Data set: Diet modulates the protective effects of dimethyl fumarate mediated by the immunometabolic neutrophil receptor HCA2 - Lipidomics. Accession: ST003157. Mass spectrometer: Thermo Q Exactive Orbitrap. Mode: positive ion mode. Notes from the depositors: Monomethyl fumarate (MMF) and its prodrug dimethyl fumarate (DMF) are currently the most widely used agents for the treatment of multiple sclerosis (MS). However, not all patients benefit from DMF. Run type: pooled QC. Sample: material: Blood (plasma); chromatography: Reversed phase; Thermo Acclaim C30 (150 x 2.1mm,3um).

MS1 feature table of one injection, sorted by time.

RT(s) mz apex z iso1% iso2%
1053 760.6448 3.3e6 1 50 19
1053 851.6987 1.1e6 - - -
1053 848.6945 1.0e6 1 50 -
1055 829.7159 7.3e6 1 43 11
1055 1432.1759 9.4e5 1 78 -
1055 858.6922 6.4e5 1 48 -
1055 1177.8614 4.6e5 - - -
1055 1176.8554 3.9e5 - - -
1055 826.7108 3.6e5 - - -
1057 725.6383 3.9e6 1 62 23
1057 886.7460 1.2e6 1 45 -
1057 962.7539 1.0e6 1 70 -
1057 1664.4585 9.3e5 1 132 -
1057 726.6614 8.7e5 1 72 -
1057 339.0321 7.9e5 - - -
1057 747.5245 7.7e5 - - -
1057 339.2829 6.8e5 - - -
1057 1314.1362 6.8e5 1 104 -
1057 599.5023 6.3e5 - - -
1057 664.4567 5.9e5 - - -
1057 896.7059 4.8e5 - - -
1057 774.6356 4.7e5 - - -
1057 860.7314 4.0e5 - - -
1057 868.7112 3.0e5 - - -
1057 577.5157 2.9e5 - - -
1057 647.5595 2.7e5 - - -
1059 879.7417 6.2e6 1 53 15
1059 1372.1191 5.7e6 1 109 51
1059 919.7336 4.8e6 1 64 -
1059 853.7267 4.5e6 1 54 18
1059 757.5540 4.5e6 1 48 -
1059 914.7784 4.5e6 1 56 -
1059 893.7190 4.0e6 1 55 -
1059 888.7632 2.5e6 1 76 26
1059 634.6473 2.3e6 1 46 -
1059 1424.1302 1.6e6 1 84 -
1059 893.5268 1.5e6 1 47 -
1059 825.5396 1.5e6 1 33 -
1059 774.5428 9.8e5 1 67 -
1059 961.5192 9.2e5 1 51 -
